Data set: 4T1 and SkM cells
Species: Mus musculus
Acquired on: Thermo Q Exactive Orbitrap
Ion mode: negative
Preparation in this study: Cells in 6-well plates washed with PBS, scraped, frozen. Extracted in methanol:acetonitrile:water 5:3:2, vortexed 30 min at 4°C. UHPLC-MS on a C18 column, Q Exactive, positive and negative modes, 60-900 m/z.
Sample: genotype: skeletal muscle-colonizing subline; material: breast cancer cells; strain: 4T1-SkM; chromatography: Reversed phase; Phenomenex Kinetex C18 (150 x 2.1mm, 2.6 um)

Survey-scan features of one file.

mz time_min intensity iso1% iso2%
155.082 2.82 4.0e3 - -
121.943 2.82 3.4e3 - -
115.002 2.82 3.3e3 - -
348.265 2.82 3.2e3 - -
141.066 2.82 2.8e3 - -
161.935 2.82 2.7e3 - -
92.024 2.83 2.6e4 - -
146.965 2.83 3.9e3 - -
876.506 2.83 3.2e3 - -
164.034 2.83 3.2e3 - -
110.991 2.83 3.0e3 - -
136.990 2.83 3.0e3 - -
113.023 2.83 2.2e3 - -
99.924 2.84 1.1e4 - -
125.899 2.84 1.0e4 - -
187.006 2.84 5.4e3 - -
309.174 2.84 2.6e3 - -
657.335 2.84 2.0e3 - -
104.952 2.85 1.1e4 - -
393.287 2.85 6.4e3 - -
132.922 2.85 2.9e3 - -
107.922 2.85 2.9e3 - -
227.041 2.85 2.7e3 - -
147.030 2.86 1.5e4 - -
208.105 2.87 4.0e3 - -
248.080 2.88 7.4e4 27 -
241.072 2.88 1.4e4 - -
821.566 2.88 5.0e3 - -
221.082 2.88 3.8e3 - -
181.036 2.88 3.4e3 - -
299.044 2.88 2.8e3 - -
306.200 2.88 2.0e3 - -
227.793 2.89 3.5e3 - -
392.320 2.90 1.2e4 - -
247.120 2.90 4.3e3 - -
142.980 2.90 4.2e3 - -
185.082 2.90 4.2e3 - -
110.898 2.90 3.7e3 - -
876.505 2.90 3.6e3 - -
780.572 2.90 2.9e3 - -
111.007 2.90 2.4e3 - -
511.473 2.91 8.6e4 33 -
729.626 2.91 4.8e4 57 17
323.220 2.91 4.4e4 23 -
337.236 2.91 4.2e4 17 -
291.210 2.91 2.3e4 - -
495.318 2.91 1.7e4 - -
561.438 2.91 1.2e4 - -
663.508 2.91 7.2e3 - -
294.982 2.91 4.5e3 - -
78.917 2.91 3.4e3 - -
654.461 2.91 3.3e3 - -
797.549 2.91 3.2e3 - -
389.522 2.91 2.7e3 - -
199.133 2.91 2.4e3 - -
145.051 2.91 5.3e4 - -
133.051 2.91 5.0e4 - -
132.055 2.91 4.4e4 - -
313.192 2.91 4.0e4 16 35
315.254 2.91 3.0e4 19 27
587.339 2.91 2.1e4 - -
242.176 2.91 2.0e4 - -
213.089 2.91 1.4e4 - -
613.561 2.91 1.3e4 39 -
225.089 2.91 9.8e3 - -
146.071 2.91 9.0e3 - -
200.094 2.91 8.1e3 - -
562.440 2.91 6.9e3 - -
79.956 2.91 5.1e3 - -
897.812 2.91 5.0e3 - -
653.459 2.91 4.7e3 - -
327.180 2.91 4.6e3 - -
144.066 2.91 4.3e3 - -
863.566 2.91 4.2e3 - -
159.102 2.91 3.9e3 - -
131.043 2.91 3.7e3 - -
614.359 2.91 3.1e3 - -
226.801 2.91 2.9e3 - -
537.384 2.92 5.2e3 - -
166.993 2.92 3.4e3 - -
583.513 2.92 3.3e3 - -
171.047 2.92 3.0e3 - -
171.040 2.92 2.4e3 - -
141.019 2.94 1.9e4 - -
117.019 2.94 1.8e4 - -
144.042 2.94 4.4e3 - -
768.532 2.94 2.8e3 - -
131.010 2.94 2.7e3 - -
327.254 2.94 6.2e4 21 -
377.237 2.94 4.9e4 - -
755.641 2.94 2.2e4 45 -
349.236 2.94 2.2e4 - -
317.225 2.94 1.8e4 - -
443.356 2.94 1.5e4 - -
363.251 2.94 1.3e4 - -
125.899 2.94 1.2e4 - -
293.180 2.94 9.6e3 - -
339.208 2.94 8.6e3 - -
156.004 2.94 5.0e3 - -
100.960 2.94 4.8e3 - -
521.333 2.94 4.7e3 - -
429.213 2.94 4.7e3 - -
99.007 2.94 3.4e3 - -
118.931 2.95 3.8e4 - -
127.050 2.95 4.3e3 - -
103.002 2.95 3.9e3 - -
187.006 2.96 6.5e3 - -
526.294 2.96 5.3e3 - -
185.118 2.96 4.1e3 - -
539.326 2.96 3.8e3 - -
184.937 2.96 3.5e3 - -
249.153 2.96 3.3e3 - -
95.552 2.96 2.8e3 - -
452.294 2.96 2.6e3 - -
215.051 2.96 2.6e3 - -
513.360 2.97 3.8e3 - -
187.097 2.97 3.0e3 - -
702.542 2.97 2.4e3 - -
147.030 2.98 1.8e4 - -
246.122 2.98 8.8e3 - -
197.057 2.98 6.8e3 - -
186.041 2.98 6.7e3 - -
241.574 2.98 4.8e3 - -
182.028 2.98 2.4e3 - -
92.024 2.99 9.8e4 - -
131.035 2.99 8.8e4 - -
145.051 2.99 7.7e4 - -
133.051 2.99 5.9e4 - -
90.008 2.99 5.4e4 - -
130.040 2.99 4.9e4 - -
109.039 2.99 4.2e4 - -
120.055 2.99 3.9e4 - -
132.056 2.99 3.7e4 - -
121.051 2.99 3.4e4 - -
122.035 2.99 3.2e4 - -
108.019 2.99 3.0e4 - -
116.024 2.99 3.0e4 - -
93.008 2.99 2.8e4 - -
104.024 2.99 2.6e4 - -
99.019 2.99 2.6e4 - -
134.035 2.99 2.6e4 - -
124.050 2.99 2.4e4 - -
171.067 2.99 2.3e4 - -
159.067 2.99 2.2e4 - -
172.062 2.99 2.2e4 - -
107.024 2.99 1.9e4 - -
120.019 2.99 1.9e4 - -
136.050 2.99 1.7e4 - -
117.019 2.99 1.7e4 - -
148.051 2.99 1.7e4 - -
65.013 2.99 1.6e4 - -
69.008 2.99 1.4e4 - -
95.024 2.99 1.4e4 - -
89.013 2.99 1.3e4 - -
105.044 2.99 1.2e4 - -
124.014 2.99 1.1e4 - -
150.066 2.99 1.1e4 - -
161.046 2.99 1.1e4 - -
118.003 2.99 1.0e4 - -
66.008 2.99 1.0e4 - -
94.003 2.99 9.9e3 - -
132.019 2.99 9.1e3 - -
135.030 2.99 8.4e3 - -
119.024 2.99 8.1e3 - -
97.003 2.99 7.2e3 - -
80.000 2.99 6.6e3 - -
205.072 2.99 6.5e3 - -
188.057 2.99 6.4e3 - -
144.019 2.99 6.2e3 - -
165.077 2.99 5.9e3 - -
107.011 2.99 5.7e3 - -
146.046 2.99 5.5e3 - -
160.051 2.99 5.1e3 - -
353.306 2.99 5.0e3 - -
156.056 2.99 4.7e3 - -
187.073 2.99 4.7e3 - -
190.073 2.99 4.6e3 - -
663.488 2.99 4.3e3 - -
67.029 2.99 4.3e3 - -
123.019 2.99 4.1e3 - -
129.031 2.99 3.8e3 - -
158.035 2.99 3.8e3 - -
139.050 2.99 3.6e3 - -
137.046 2.99 3.6e3 - -
200.057 2.99 3.0e3 - -
248.973 2.99 2.8e3 - -
65.997 3.00 8.3e3 - -
156.998 3.00 4.5e3 - -
128.012 3.00 4.0e3 - -
187.062 3.00 3.8e3 - -
417.322 3.00 1.2e4 - -
119.946 3.00 1.1e4 - -
403.307 3.00 6.9e3 - -
140.024 3.00 4.0e3 - -
171.019 3.00 3.7e3 - -
72.008 3.00 2.7e3 - -
369.258 3.01 9.8e3 - -
637.560 3.01 5.3e3 - -
78.917 3.01 3.4e3 - -
113.988 3.01 3.4e3 - -
